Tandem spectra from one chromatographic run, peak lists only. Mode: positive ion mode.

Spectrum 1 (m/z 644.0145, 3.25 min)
149.061:13 184.982:5 332.895:5 365.913:6 459.882:6 463.801:4 463.979:5 541.689:6 644.008:100

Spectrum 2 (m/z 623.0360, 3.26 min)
287.948:4 289.944:5 331.954:9 351.959:8 352.947:4 353.956:5 373.964:4 393.971:20 413.977:11 415.973:11 455.989:17 457.980:4 475.993:19 477.990:37 478.991:4 540.007:87 541.010:8 558.017:30 623.033:100

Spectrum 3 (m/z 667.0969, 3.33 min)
208.883:2 266.926:3 350.109:3 350.150:3 360.937:2 415.968:5 476.001:5 477.987:3 540.001:12 557.938:2 558.016:3 560.058:2 605.796:2 621.928:3 622.029:100 622.904:3 623.020:11 624.040:4 626.170:2

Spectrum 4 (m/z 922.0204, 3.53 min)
276.862:100 526.012:86 632.530:90 710.710:85 790.007:84

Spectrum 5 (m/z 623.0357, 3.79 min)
269.937:4 289.944:6 290.924:3 331.953:9 351.961:6 353.952:5 393.969:18 395.966:4 413.976:12 415.971:10 455.986:19 457.980:5 475.994:21 477.990:28 478.995:4 540.006:85 541.009:11 558.016:26 623.032:100

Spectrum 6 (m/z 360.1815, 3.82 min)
105.033:89 106.038:15 121.099:7 148.974:7 149.059:13 163.075:100 164.078:7 226.891:6 248.062:6 272.031:5 295.199:6 307.822:7 324.892:6 331.222:15

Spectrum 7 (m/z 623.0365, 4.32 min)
125.992:4 269.935:5 287.948:4 289.942:5 290.928:4 329.959:4 331.954:8 351.959:8 373.967:3 393.970:19 395.968:4 413.975:10 415.971:9 455.988:16 457.981:5 475.994:16 477.989:33 478.988:5 540.005:82 541.007:10 558.016:27 559.018:5 623.031:100

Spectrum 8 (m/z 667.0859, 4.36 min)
477.992:3 512.460:2 540.011:10 559.007:2 622.026:100 623.027:15 624.029:2

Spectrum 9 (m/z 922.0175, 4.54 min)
336.782:6 578.733:6 611.961:6 642.613:6 643.993:6 656.356:7 715.101:6 922.016:100

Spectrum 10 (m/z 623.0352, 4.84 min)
289.943:5 291.938:5 329.957:4 331.953:11 333.948:4 351.961:8 393.969:16 413.976:13 415.972:11 455.987:17 457.985:5 475.992:20 477.991:33 478.989:4 540.006:84 541.006:11 558.016:28 623.031:100

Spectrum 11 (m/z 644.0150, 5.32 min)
149.059:13 175.039:5 363.713:4 389.265:4 472.871:4 553.795:3 565.309:4 590.729:4 602.038:6 617.958:3 641.670:4 644.006:100

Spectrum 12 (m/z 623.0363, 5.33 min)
287.947:5 289.944:7 290.926:5 331.953:11 351.960:7 393.970:20 395.965:4 413.976:12 415.972:12 455.989:19 457.983:6 475.994:20 477.988:33 478.986:4 540.006:89 541.009:12 558.017:28 623.031:100

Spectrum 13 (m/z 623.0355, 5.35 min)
269.935:3 289.943:5 291.941:4 331.953:9 333.949:3 351.961:8 393.972:18 395.965:4 413.978:11 415.973:10 455.989:15 457.984:5 475.996:15 477.990:27 478.986:4 540.007:78 541.009:9 558.016:25 559.018:4 623.034:100

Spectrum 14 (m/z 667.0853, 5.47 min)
247.971:2 253.111:2 289.946:2 332.996:3 351.946:2 444.844:2 467.783:2 476.991:2 478.000:2 536.093:3 540.001:10 558.011:4 622.027:100 622.172:3 622.930:3 623.026:11 624.035:3

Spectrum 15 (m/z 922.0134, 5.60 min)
233.079:5 303.893:5 779.765:5 796.787:6 922.010:100

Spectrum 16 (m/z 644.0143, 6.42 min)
402.041:4 503.965:5 515.837:5 602.021:12 624.050:6 644.011:100

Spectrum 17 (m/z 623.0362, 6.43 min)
287.948:4 289.944:4 331.954:7 333.949:4 351.958:8 373.962:4 393.971:17 413.977:14 415.973:10 455.987:16 457.983:5 475.993:19 477.989:35 478.992:4 540.007:85 541.011:12 558.017:30 559.020:4 623.031:100

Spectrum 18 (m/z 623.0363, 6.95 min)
289.941:4 290.929:5 331.951:11 333.948:4 351.962:7 353.955:5 393.973:18 413.978:15 415.974:14 455.988:18 475.994:18 477.989:34 478.988:4 540.006:87 541.008:12 558.016:30 559.024:4 623.031:100

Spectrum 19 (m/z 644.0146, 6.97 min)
105.032:6 254.928:5 396.958:4 462.959:4 552.749:6 552.939:4 602.021:11 644.015:100

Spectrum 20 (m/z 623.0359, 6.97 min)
289.943:6 291.938:4 331.955:9 351.961:8 352.950:4 353.954:4 373.964:4 393.970:21 395.965:4 413.979:11 415.972:12 455.988:17 457.985:5 475.994:21 477.989:33 478.988:4 540.006:80 541.011:11 558.018:26 559.028:4 623.032:100

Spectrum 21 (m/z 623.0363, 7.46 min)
287.946:5 289.944:8 290.926:4 291.938:5 311.947:4 329.959:4 331.952:12 333.950:5 351.962:11 353.954:5 371.967:4 373.965:5 393.970:24 395.965:4 413.976:16 415.972:12 455.988:21 457.984:5 475.994:23 477.989:38 478.987:4 540.007:96 541.005:14 558.016:34 559.018:4 623.032:100

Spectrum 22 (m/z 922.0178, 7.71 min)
211.054:6 265.088:7 321.926:5 685.949:5 763.846:6 789.991:7 849.116:6 922.006:100

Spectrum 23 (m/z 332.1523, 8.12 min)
105.009:4 105.034:31 106.035:6 149.059:100 150.064:11 151.033:2 151.071:2 207.062:3 211.075:4 216.009:2 217.082:2 229.094:2 249.084:2 295.058:2 295.126:2 320.929:2

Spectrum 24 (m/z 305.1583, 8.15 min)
95.083:7 118.978:6 137.021:8 151.037:6 159.033:8 184.953:10 188.973:11 190.999:6 191.060:8 191.102:8 201.981:7 215.911:6 216.958:6 219.016:8 223.137:5 226.948:5 228.979:8 245.062:7 247.050:6 286.171:7 305.156:100

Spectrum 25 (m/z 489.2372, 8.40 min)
105.068:10 111.045:6 121.065:10 135.084:10 139.077:5 145.105:5 147.077:13 155.069:24 157.098:6 159.119:7 161.092:6 173.092:8 175.074:52 176.078:20 184.072:8 187.111:32 189.090:12 199.110:20 201.126:13 211.115:7 217.120:17 229.123:20 230.126:5 237.122:6 247.130:35 291.161:10 309.168:100 310.175:11

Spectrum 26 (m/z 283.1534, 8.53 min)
95.045:5 96.997:5 97.065:5 109.098:4 117.061:4 123.078:5 141.093:4 159.080:9 159.120:9 161.099:6 165.088:10 167.075:5 177.089:4 183.121:4 189.039:4 191.106:7 213.001:5 215.108:4 222.966:4 238.075:4 258.972:5 263.908:5 265.142:64 266.143:12 267.120:10 267.149:6 281.131:16 283.152:100

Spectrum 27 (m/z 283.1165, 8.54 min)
99.048:3 109.027:4 111.080:4 121.066:3 134.104:3 135.050:4 137.061:4 149.089:4 161.099:4 163.079:3 171.103:3 179.087:4 180.040:3 186.974:6 189.105:3 191.112:7 202.963:5 207.096:3 212.981:3 222.114:4 237.146:3 243.974:3 263.118:4 264.090:4 265.142:40 266.146:8 281.137:16 283.116:100

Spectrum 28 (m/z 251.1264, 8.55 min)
98.060:6 103.056:7 115.956:9 128.071:7 132.957:6 136.046:10 141.071:7 145.050:7 151.070:7 155.082:9 169.049:9 171.075:9 177.007:7 178.970:7 179.072:7 183.037:8 190.070:7 191.078:8 204.111:7 208.784:7 213.013:10 213.041:8 213.135:7 217.077:8 229.048:6 235.098:8 249.115:8 251.127:100

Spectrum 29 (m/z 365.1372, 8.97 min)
123.080:19 133.066:14 164.048:17 167.071:16 173.132:22 174.100:14 178.080:17 179.104:22 181.018:16 181.091:15 199.079:17 204.093:15 209.121:14 221.073:15 237.019:16 237.092:58 251.093:17 257.085:16 275.098:17 301.105:27 305.140:16 315.129:15 324.116:16 332.050:14 332.104:17 345.102:14 349.198:18 365.136:100

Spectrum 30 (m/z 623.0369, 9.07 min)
267.939:4 269.935:4 274.937:4 287.948:5 289.945:6 290.924:5 291.937:5 309.168:4 311.948:4 331.954:11 349.965:5 351.960:8 353.958:5 393.970:21 395.970:4 413.977:10 415.972:10 455.988:15 457.984:4 475.994:21 477.988:31 478.981:6 540.005:93 541.007:10 558.019:32 623.032:100

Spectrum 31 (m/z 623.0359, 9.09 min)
269.938:7 274.930:7 287.948:5 289.947:9 307.152:5 311.949:7 329.956:5 331.955:16 333.948:6 351.960:10 353.956:6 354.935:4 373.963:5 393.971:16 395.966:4 413.981:16 415.976:18 455.990:24 457.990:6 475.994:23 477.990:51 478.992:6 494.007:5 540.005:99 541.010:14 558.016:36 559.025:5 623.030:100

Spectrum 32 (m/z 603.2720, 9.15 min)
169.046:4 173.093:4 181.046:6 227.061:19 228.051:4 245.072:38 246.073:5 249.146:4 263.079:91 264.083:8 275.127:4 281.095:14 282.097:4 289.141:5 291.161:8 307.151:11 309.124:5 319.158:7 320.150:5 321.181:5 324.069:4 351.182:6 404.150:4 414.298:4 415.164:100 416.163:19 417.172:4 434.170:8

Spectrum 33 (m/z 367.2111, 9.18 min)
125.097:3 135.047:2 135.083:3 137.065:2 149.094:3 165.092:2 166.056:2 181.048:5 221.114:3 245.100:3 249.142:3 251.124:6 262.097:2 265.068:3 286.107:3 291.155:3 293.134:3 293.171:2 303.284:2 307.153:2 309.117:2 309.157:3 331.186:3 349.199:21 350.199:5 365.137:12 365.193:11 367.208:100

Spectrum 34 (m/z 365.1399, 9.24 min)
105.072:21 112.951:20 137.093:29 145.041:19 161.131:25 163.076:22 166.102:30 173.078:23 175.084:22 178.036:21 181.080:45 187.108:27 197.054:21 232.098:21 287.199:21 288.071:21 293.205:21 299.119:20 303.146:20 322.192:24 335.184:30 346.157:24 347.134:20 349.133:19 349.185:46 350.208:35 363.160:45 365.141:100

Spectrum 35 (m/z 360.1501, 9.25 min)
105.034:10 153.088:3 157.085:3 159.116:2 163.074:11 164.074:2 181.046:2 181.063:3 181.097:2 195.079:3 207.091:2 211.074:6 219.079:4 225.056:23 226.054:3 237.090:91 238.091:16 239.096:3 247.070:2 251.106:12 257.082:4 263.065:3 279.101:75 280.103:12 297.112:100 298.116:8 299.121:4 309.069:7

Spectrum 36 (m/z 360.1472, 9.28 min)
95.083:5 97.064:5 99.044:6 105.032:19 106.038:5 123.081:5 135.080:5 163.077:24 167.070:7 167.105:6 183.078:4 205.132:5 213.055:7 225.053:42 226.060:5 237.091:100 237.136:6 238.093:12 239.102:5 251.102:6 257.078:5 279.098:44 280.100:8 283.101:5 291.062:8 297.115:70 298.115:24 309.074:13

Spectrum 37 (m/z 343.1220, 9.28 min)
95.086:2 105.033:10 105.066:4 109.065:4 131.088:4 137.128:3 163.072:3 177.129:3 185.085:3 211.067:6 212.071:5 219.077:12 231.123:3 237.091:100 238.094:12 249.066:2 249.098:4 251.113:8 252.126:3 261.088:3 279.099:31 280.077:3 280.104:4 281.084:4 289.095:3 297.075:3 297.113:26 309.110:2

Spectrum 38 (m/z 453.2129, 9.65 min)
117.073:1 137.055:1 139.075:2 151.114:1 166.124:1 175.122:1 178.061:2 180.141:1 191.125:1 209.077:5 227.130:2 237.091:1 239.157:1 240.014:1 253.105:2 265.100:1 279.219:1 283.123:2 291.108:2 301.096:1 335.186:2 342.136:1 393.226:2 407.207:2 432.232:1 451.264:13 451.323:2 453.208:100

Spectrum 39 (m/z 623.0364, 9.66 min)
125.991:4 269.936:4 289.945:5 331.952:8 333.952:4 349.963:4 351.960:6 393.969:15 413.977:10 415.972:11 455.986:16 457.986:5 475.997:18 477.988:29 540.005:93 541.010:7 558.015:30 623.031:100

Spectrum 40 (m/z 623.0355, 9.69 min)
289.946:5 290.928:4 291.940:5 331.951:9 333.953:6 351.955:8 353.959:5 373.962:4 391.975:4 393.970:20 413.976:11 415.971:7 455.987:18 457.982:5 475.993:17 477.990:25 540.006:90 541.009:10 558.018:32 559.013:5 623.031:100

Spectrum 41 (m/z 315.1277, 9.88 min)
105.033:21 106.035:5 107.091:9 109.067:10 116.954:5 121.100:5 124.090:5 139.078:5 149.059:100 150.061:11 155.072:5 155.102:6 171.112:5 175.152:5 179.086:5 199.080:7 202.082:5 203.032:5 203.179:5 211.061:5 231.100:6 245.074:6 267.012:5 267.155:5 267.178:5 279.127:5 280.172:6 298.318:5

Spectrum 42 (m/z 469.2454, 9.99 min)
105.068:5 109.102:6 123.078:4 131.019:4 135.046:4 137.085:5 141.089:4 148.083:5 149.095:9 191.141:6 205.128:6 205.940:5 215.112:4 219.145:5 227.124:7 228.138:5 233.084:11 235.111:4 243.145:5 261.108:70 269.139:8 311.083:6 364.296:5 453.248:5 467.200:5 467.257:12 467.315:5 469.240:100

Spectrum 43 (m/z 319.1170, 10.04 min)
101.064:5 107.039:4 111.075:4 119.088:4 135.105:4 140.081:5 147.126:5 151.070:4 153.138:6 156.033:4 160.114:4 167.109:4 167.946:5 179.102:5 202.090:5 237.163:5 253.158:6 257.080:4 263.149:6 265.132:5 274.142:5 289.150:4 296.864:4 298.766:4 300.289:4 302.172:4 308.694:5 319.115:100

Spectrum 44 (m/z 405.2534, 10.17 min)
109.065:3 125.094:3 125.116:3 135.082:2 136.090:3 137.012:3 144.081:3 149.018:2 161.097:3 165.089:5 171.019:10 185.157:3 201.146:3 205.081:3 214.120:100 215.124:27 216.774:2 219.102:3 232.131:8 260.032:2 279.228:3 301.676:3 331.211:3 333.076:2 347.188:3 351.128:3 403.173:4 403.223:3

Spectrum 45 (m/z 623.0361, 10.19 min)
125.992:4 269.939:6 274.933:4 287.948:5 289.943:8 311.950:5 329.957:5 331.953:11 333.948:7 351.961:9 352.945:6 353.957:5 373.966:4 393.972:24 413.975:14 415.971:12 455.988:22 457.984:5 475.993:19 477.988:31 540.007:85 541.007:9 558.015:34 623.033:100

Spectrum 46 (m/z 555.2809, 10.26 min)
107.048:8 107.088:7 133.101:7 153.051:9 159.121:7 161.130:13 167.105:13 173.131:16 209.156:7 213.166:9 215.144:7 215.193:8 221.122:7 233.190:8 315.194:17 365.135:20 375.209:19 376.207:8 383.210:9 433.209:11 435.237:22 436.250:8 441.211:13 495.257:59 496.261:26 552.330:10 553.303:35 555.280:100

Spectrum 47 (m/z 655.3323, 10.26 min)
133.084:6 139.116:5 163.080:7 165.128:5 171.102:5 208.144:5 211.088:5 227.128:11 281.120:6 291.100:11 309.117:11 318.115:5 337.104:19 338.108:14 338.152:5 339.111:8 341.208:10 365.130:7 403.225:5 411.221:6 414.191:6 467.226:18 481.244:11 593.284:6 619.351:5 653.270:10 653.355:47 655.328:100

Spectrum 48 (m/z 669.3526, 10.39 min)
95.085:3 107.084:3 137.132:4 211.095:5 255.120:15 293.211:4 295.092:3 325.199:3 331.179:4 337.109:4 339.214:5 347.182:3 351.215:5 353.227:6 355.141:4 356.182:3 365.135:6 369.209:4 437.213:11 455.221:4 467.238:5 481.238:25 482.247:4 622.028:4 666.318:4 666.358:3 667.361:8 669.346:100

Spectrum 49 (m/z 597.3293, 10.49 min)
115.078:2 133.099:4 135.120:3 149.097:2 149.130:2 179.068:2 209.143:1 211.094:2 227.123:3 245.137:2 265.174:1 267.117:1 295.149:2 295.185:2 323.174:1 323.252:2 337.106:2 353.189:5 355.176:2 398.397:2 409.222:2 417.219:3 535.251:2 579.282:1 594.354:2 595.302:7 595.348:10 597.326:100

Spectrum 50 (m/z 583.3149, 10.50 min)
119.087:5 135.115:5 149.062:5 161.134:4 177.123:5 191.103:4 201.163:5 227.124:4 249.106:4 261.224:7 267.155:5 283.116:4 337.108:6 343.223:12 344.232:7 393.220:4 403.246:32 404.253:7 437.184:4 463.264:36 464.264:6 521.339:4 523.285:44 524.294:19 525.297:4 558.010:4 581.330:29 583.308:100

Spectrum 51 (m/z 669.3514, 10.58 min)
121.098:5 161.133:5 187.152:6 189.109:4 191.137:4 203.105:6 213.164:4 251.127:6 259.168:5 345.167:13 351.213:7 367.246:8 397.211:4 397.234:4 429.262:12 437.193:6 489.278:31 547.283:6 549.305:29 550.303:7 600.439:4 609.326:49 610.329:13 611.325:6 651.374:5 666.328:5 667.336:20 669.345:100

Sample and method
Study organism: Colostethus panamansis
Acquired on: maXis
Study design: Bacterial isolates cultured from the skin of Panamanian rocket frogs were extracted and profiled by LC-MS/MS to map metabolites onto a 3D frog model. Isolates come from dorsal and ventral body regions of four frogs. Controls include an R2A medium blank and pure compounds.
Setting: dorsal skin
Medium: R2A broth
Extract: ethyl acetate
Project: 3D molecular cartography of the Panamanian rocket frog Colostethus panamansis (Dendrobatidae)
